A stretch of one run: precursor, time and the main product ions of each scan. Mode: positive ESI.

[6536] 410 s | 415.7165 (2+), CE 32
mz=72.0805 int=43
mz=84.0441 int=44
mz=84.0809 int=60
mz=86.0964 int=96
mz=110.0716 int=81
mz=129.1026 int=100
mz=186.1241 int=38
mz=201.1229 int=54
mz=211.1803 int=48
mz=268.0809 int=97

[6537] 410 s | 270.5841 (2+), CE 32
mz=70.0653 int=19
mz=86.0966 int=42
mz=187.0736 int=53
mz=203.5737 int=34
mz=205.0730 int=20
mz=237.1604 int=36
mz=239.5844 int=57
mz=240.0822 int=24
mz=243.0292 int=20
mz=248.5895 int=100

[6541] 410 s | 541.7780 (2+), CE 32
mz=86.0963 int=37
mz=110.0715 int=100
mz=112.1120 int=30
mz=114.1024 int=41
mz=129.1024 int=34
mz=227.1388 int=87
mz=465.3456 int=22
mz=497.3708 int=40
mz=519.7837 int=84
mz=520.2833 int=36

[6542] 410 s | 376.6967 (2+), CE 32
mz=110.0714 int=79
mz=156.0767 int=24
mz=322.6766 int=10
mz=344.6882 int=36
mz=345.1905 int=12
mz=345.6800 int=9
mz=353.6935 int=10
mz=367.6913 int=100
mz=368.1937 int=38
mz=376.6992 int=48

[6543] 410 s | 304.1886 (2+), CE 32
mz=110.0716 int=17
mz=249.1780 int=44
mz=249.6772 int=15
mz=258.1837 int=26
mz=272.1796 int=30
mz=272.6771 int=13
mz=281.1854 int=70
mz=281.6872 int=18
mz=295.1819 int=14
mz=304.1895 int=100

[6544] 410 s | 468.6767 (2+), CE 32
mz=84.0442 int=18
mz=84.0804 int=23
mz=86.0967 int=26
mz=110.0715 int=75
mz=129.1026 int=19
mz=159.0939 int=44
mz=188.0700 int=27
mz=201.1239 int=58
mz=468.6757 int=100
mz=708.2304 int=19

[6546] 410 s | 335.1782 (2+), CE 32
mz=110.0714 int=43
mz=119.0492 int=16
mz=136.0758 int=100
mz=156.0770 int=88
mz=297.1842 int=19
mz=301.1300 int=18
mz=315.1957 int=29
mz=317.1660 int=31
mz=319.1405 int=38
mz=470.2654 int=22

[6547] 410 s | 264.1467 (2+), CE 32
mz=110.0714 int=89
mz=122.0711 int=17
mz=156.0770 int=100
mz=167.0924 int=32
mz=178.0618 int=16
mz=195.0873 int=46
mz=213.0975 int=82
mz=264.1493 int=37
mz=297.1850 int=50
mz=315.1955 int=21

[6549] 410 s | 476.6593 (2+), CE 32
mz=72.0809 int=19
mz=84.0808 int=24
mz=86.0964 int=27
mz=110.0717 int=61
mz=130.0661 int=23
mz=159.0920 int=100
mz=201.1227 int=25
mz=432.2726 int=23
mz=467.6483 int=40
mz=476.6549 int=61

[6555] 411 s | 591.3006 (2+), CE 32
mz=84.0445 int=35
mz=86.0965 int=25
mz=110.0714 int=100
mz=120.0571 int=15
mz=136.0756 int=72
mz=165.0544 int=16
mz=182.0813 int=21
mz=192.0890 int=21
mz=430.0995 int=16
mz=591.3037 int=16

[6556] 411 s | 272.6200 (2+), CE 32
mz=85.0282 int=21
mz=110.0714 int=82
mz=156.0770 int=100
mz=167.0926 int=31
mz=195.0868 int=45
mz=213.0974 int=90
mz=264.1484 int=40
mz=272.6180 int=29
mz=297.1847 int=55
mz=315.1949 int=40

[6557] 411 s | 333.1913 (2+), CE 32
mz=84.0446 int=32
mz=130.0501 int=26
mz=185.0962 int=11
mz=231.1355 int=11
mz=297.1859 int=30
mz=315.1959 int=100
mz=315.6716 int=22
mz=323.6966 int=9
mz=324.1881 int=12
mz=536.3356 int=21

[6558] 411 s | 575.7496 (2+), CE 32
mz=110.0714 int=100
mz=164.1182 int=13
mz=209.1397 int=31
mz=237.1345 int=19
mz=253.0923 int=8
mz=473.7044 int=15
mz=474.2056 int=6
mz=575.7499 int=48
mz=694.3190 int=5
mz=914.3674 int=6

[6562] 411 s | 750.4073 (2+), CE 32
mz=129.1024 int=82
mz=130.0500 int=40
mz=147.0766 int=60
mz=185.1649 int=91
mz=213.1595 int=52
mz=226.1188 int=40
mz=403.2307 int=46
mz=517.2729 int=49
mz=588.3104 int=100
mz=687.3784 int=48

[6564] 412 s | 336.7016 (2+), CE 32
mz=70.0647 int=11
mz=110.0705 int=8
mz=119.0488 int=6
mz=136.0748 int=11
mz=156.0760 int=9
mz=301.1359 int=7
mz=319.1485 int=20
mz=327.6942 int=8
mz=336.7017 int=100
mz=355.1375 int=9

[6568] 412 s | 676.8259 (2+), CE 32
mz=110.0714 int=100
mz=129.1024 int=26
mz=161.0919 int=24
mz=201.1234 int=24
mz=416.2625 int=50
mz=582.7859 int=20
mz=798.3668 int=70
mz=798.7080 int=42
mz=876.4651 int=33
mz=933.4866 int=29

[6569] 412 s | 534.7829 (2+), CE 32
mz=84.0446 int=29
mz=84.0812 int=27
mz=86.0965 int=44
mz=101.0708 int=17
mz=110.0715 int=95
mz=129.1026 int=60
mz=136.0751 int=42
mz=173.1287 int=100
mz=201.1234 int=31
mz=868.4384 int=29

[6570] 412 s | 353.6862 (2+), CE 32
mz=86.0964 int=42
mz=106.0498 int=60
mz=110.0713 int=89
mz=278.1636 int=56
mz=291.0684 int=55
mz=309.0813 int=42
mz=317.0894 int=47
mz=335.0975 int=85
mz=344.6789 int=95
mz=353.6843 int=100

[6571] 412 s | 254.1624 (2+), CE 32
mz=81.0701 int=90
mz=99.0807 int=73
mz=114.1028 int=94
mz=214.1590 int=31
mz=223.1637 int=44
mz=236.1525 int=100
mz=236.6543 int=29
mz=245.1565 int=71
mz=245.6565 int=28
mz=288.1971 int=30

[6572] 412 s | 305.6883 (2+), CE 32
mz=84.0808 int=72
mz=130.0506 int=8
mz=256.1634 int=9
mz=287.6775 int=17
mz=296.6831 int=100
mz=297.1830 int=40
mz=305.6885 int=10
mz=417.2788 int=9
mz=445.2717 int=17
mz=464.2659 int=9

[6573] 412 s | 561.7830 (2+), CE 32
mz=84.0445 int=54
mz=84.0809 int=51
mz=86.0968 int=21
mz=110.0715 int=100
mz=129.1023 int=80
mz=355.1625 int=24
mz=440.2548 int=31
mz=477.2419 int=28
mz=543.2834 int=42
mz=561.7861 int=63

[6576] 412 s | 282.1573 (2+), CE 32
mz=110.0716 int=56
mz=156.0765 int=53
mz=186.1357 int=23
mz=195.0884 int=27
mz=213.0967 int=61
mz=228.1482 int=24
mz=246.1573 int=100
mz=264.1664 int=81
mz=297.1855 int=26
mz=300.0638 int=81

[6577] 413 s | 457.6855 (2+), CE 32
mz=86.0964 int=30
mz=110.0715 int=45
mz=156.1020 int=13
mz=201.1236 int=100
mz=204.0986 int=13
mz=227.1393 int=34
mz=253.0888 int=14
mz=255.1338 int=13
mz=370.1642 int=11
mz=686.2504 int=21

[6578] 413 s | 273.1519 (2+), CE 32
mz=81.0701 int=38
mz=85.0285 int=48
mz=110.0712 int=73
mz=156.0768 int=88
mz=195.0869 int=35
mz=202.9107 int=53
mz=213.0965 int=84
mz=258.9017 int=100
mz=264.1510 int=41
mz=297.1866 int=30

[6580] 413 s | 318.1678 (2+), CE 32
mz=84.0446 int=25
mz=110.0715 int=91
mz=156.0769 int=90
mz=176.0820 int=25
mz=221.1034 int=55
mz=249.0982 int=100
mz=267.1087 int=100
mz=297.1847 int=65
mz=300.1568 int=21
mz=315.1953 int=64

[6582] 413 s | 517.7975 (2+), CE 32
mz=110.0716 int=13
mz=120.0810 int=8
mz=350.2335 int=14
mz=431.2391 int=12
mz=452.2504 int=15
mz=452.7466 int=10
mz=461.2583 int=7
mz=508.7927 int=21
mz=509.2898 int=14
mz=517.7976 int=100

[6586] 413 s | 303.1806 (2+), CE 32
mz=110.0713 int=19
mz=248.1702 int=44
mz=248.6700 int=14
mz=257.1763 int=21
mz=271.1735 int=46
mz=271.6718 int=18
mz=280.1780 int=72
mz=280.6809 int=26
mz=294.1777 int=18
mz=303.1835 int=100

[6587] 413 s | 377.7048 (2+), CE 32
mz=110.0715 int=75
mz=156.0774 int=17
mz=323.6843 int=10
mz=336.6923 int=15
mz=345.6968 int=34
mz=346.1925 int=11
mz=354.7029 int=16
mz=368.7003 int=100
mz=369.2008 int=38
mz=377.7048 int=59

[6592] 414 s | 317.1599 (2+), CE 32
mz=84.0442 int=41
mz=84.0807 int=19
mz=110.0717 int=94
mz=130.0500 int=44
mz=156.0773 int=100
mz=195.0876 int=30
mz=205.1213 int=19
mz=213.0979 int=69
mz=249.0956 int=19
mz=315.1950 int=20

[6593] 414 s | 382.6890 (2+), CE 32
mz=72.0810 int=32
mz=84.0444 int=31
mz=110.0716 int=100
mz=155.0450 int=77
mz=156.0766 int=64
mz=297.1837 int=33
mz=315.1935 int=33
mz=322.1262 int=48
mz=373.6386 int=46
mz=396.1490 int=38

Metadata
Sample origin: Homo sapiens
Mass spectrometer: Thermo Q Exactive HF-X Orbitrap
Birth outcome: Not-live birth
Clinical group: low semen quality
Material: seminal plasma
Sample: chromatography: Reversed phase; Acquity UPLC HSS T3 C18 (100 x 2.1mm, 1.8um); seminal quality: LSQ
Dataset: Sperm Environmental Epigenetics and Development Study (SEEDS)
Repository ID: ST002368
